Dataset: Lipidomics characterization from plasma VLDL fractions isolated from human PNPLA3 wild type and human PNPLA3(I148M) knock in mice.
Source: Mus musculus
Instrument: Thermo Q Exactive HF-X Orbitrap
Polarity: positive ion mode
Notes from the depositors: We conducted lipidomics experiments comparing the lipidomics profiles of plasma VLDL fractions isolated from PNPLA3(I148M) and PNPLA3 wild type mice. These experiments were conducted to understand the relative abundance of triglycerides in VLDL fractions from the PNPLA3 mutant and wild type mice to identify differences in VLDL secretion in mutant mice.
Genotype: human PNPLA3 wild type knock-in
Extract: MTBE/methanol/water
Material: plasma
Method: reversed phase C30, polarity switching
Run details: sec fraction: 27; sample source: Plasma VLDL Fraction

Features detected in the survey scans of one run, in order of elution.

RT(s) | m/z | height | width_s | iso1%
910 | 790.6142 | 8.7e5 | 14 | 52
910 | 732.5487 | 2.0e5 | 62 | -
911 | 804.5930 | 2.6e5 | 7 | -
912 | 311.1828 | 2.0e5 | 61 | -
912 | 846.5998 | 1.7e5 | 7 | -
913 | 365.1361 | 5.3e5 | 328 | 27
914 | 211.1171 | 8.2e5 | 303 | -
914 | 773.6261 | 4.1e5 | 15 | -
914 | 703.5422 | 2.0e5 | 51 | -
914 | 771.6396 | 1.8e5 | 8 | -
914 | 770.5705 | 6.0e5 | 8 | 46
917 | 437.3610 | 1.9e5 | 58 | -
918 | 800.5576 | 4.4e5 | 6 | 48
918 | 277.0694 | 1.7e5 | 32 | -
919 | 202.1382 | 1.7e5 | 73 | -
920 | 469.3936 | 1.7e5 | 66 | -
924 | 770.6068 | 3.3e5 | 15 | -
925 | 774.5415 | 2.3e5 | 8 | -
926 | 822.5993 | 2.6e5 | 12 | 53
928 | 840.6404 | 4.2e5 | 12 | -
928 | 249.1708 | 2.1e5 | 132 | -
929 | 803.6271 | 3.2e5 | 13 | -
929 | 231.1202 | 1.7e5 | 43 | -
930 | 268.1399 | 1.7e5 | 75 | -
931 | 610.5415 | 2.1e5 | 5 | -
932 | 337.1046 | 7.6e5 | 343 | -
932 | 799.6377 | 2.1e5 | 18 | -
932 | 313.1984 | 1.7e5 | 118 | -
933 | 1011.9079 | 3.0e5 | 13 | 59
933 | 848.6561 | 2.2e5 | 13 | 65
933 | 564.5364 | 1.8e5 | 8 | -
933 | 641.5123 | 1.8e5 | 5 | -
933 | 297.2036 | 1.7e5 | 52 | -
934 | 636.5573 | 6.5e5 | 7 | 45
934 | 212.1493 | 3.0e5 | 393 | -
934 | 276.1192 | 2.9e5 | 383 | -
934 | 807.6366 | 2.3e5 | 10 | -
935 | 766.6124 | 4.5e5 | 16 | 53
936 | 1033.8899 | 2.9e5 | 17 | 76
938 | 614.5516 | 6.1e5 | 6 | 40
938 | 636.5334 | 4.4e5 | 5 | 45
938 | 241.2023 | 3.0e5 | 327 | -
939 | 210.1604 | 1.7e5 | 41 | -
941 | 214.2166 | 5.6e5 | 353 | -
941 | 856.6445 | 2.3e5 | 9 | -
942 | 728.5597 | 1.0e6 | 8 | 55
942 | 549.5367 | 4.2e5 | 112 | -
942 | 804.6285 | 2.3e5 | 19 | -
942 | 1003.8425 | 2.0e5 | 16 | -
943 | 784.5846 | 4.3e5 | 15 | 46
943 | 776.5566 | 2.6e5 | 7 | -
943 | 557.4465 | 1.7e5 | 18 | -
944 | 658.6252 | 5.0e5 | 11 | -
944 | 1028.9186 | 2.5e5 | 18 | -
944 | 723.5235 | 1.7e5 | 28 | -
944 | 739.5730 | 4.3e5 | 26 | -
944 | 643.6106 | 1.9e5 | 8 | -
945 | 729.6622 | 8.0e5 | 15 | 40
945 | 512.4162 | 5.4e5 | 496 | -
945 | 641.5992 | 4.9e5 | 10 | 40
945 | 746.6587 | 4.8e5 | 15 | -
945 | 230.2480 | 2.4e5 | 232 | -
945 | 775.6968 | 1.8e5 | 8 | -
945 | 255.1450 | 1.7e5 | 10 | -
946 | 663.5806 | 7.3e5 | 12 | 42
946 | 1072.9440 | 2.4e5 | 17 | -
946 | 659.6297 | 2.4e5 | 9 | -
946 | 256.0870 | 1.8e5 | 58 | -
947 | 780.5918 | 6.2e5 | 8 | 39
947 | 621.6302 | 2.5e5 | 9 | -
947 | 716.5965 | 1.9e5 | 15 | -
948 | 833.6515 | 9.0e5 | 8 | 58
948 | 826.6328 | 8.1e5 | 11 | 53
948 | 709.6136 | 6.2e5 | 115 | -
948 | 381.1497 | 2.1e5 | 44 | -
948 | 761.6827 | 1.9e5 | 17 | -
948 | 293.1724 | 1.8e5 | 13 | -
949 | 745.6568 | 1.1e6 | 18 | -
949 | 759.6738 | 3.9e5 | 20 | -
949 | 1027.9143 | 3.3e5 | 17 | -
949 | 743.6776 | 2.7e5 | 21 | -
949 | 506.5133 | 2.2e5 | 179 | -
949 | 202.9128 | 2.2e5 | 9 | -
949 | 875.7571 | 1.8e5 | 19 | 86
949 | 202.9186 | 1.7e5 | 8 | -
950 | 864.6473 | 5.3e5 | 21 | 45
950 | 786.6904 | 3.3e5 | 16 | 49
950 | 785.6896 | 2.0e5 | 16 | -
950 | 1041.9298 | 1.8e5 | 17 | -
950 | 289.1622 | 1.8e5 | 124 | -
950 | 430.3645 | 1.8e5 | 55 | -
952 | 346.3334 | 3.6e5 | 5 | -
953 | 299.2582 | 3.8e5 | 6 | -
953 | 752.5219 | 3.0e5 | 20 | -
953 | 570.5479 | 2.8e5 | 5 | -
953 | 751.6337 | 2.4e5 | 27 | -
953 | 782.6526 | 2.3e5 | 5 | -
953 | 740.5791 | 2.2e5 | 105 | -
953 | 765.7205 | 1.7e5 | 11 | -
953 | 283.1875 | 1.7e5 | 124 | -
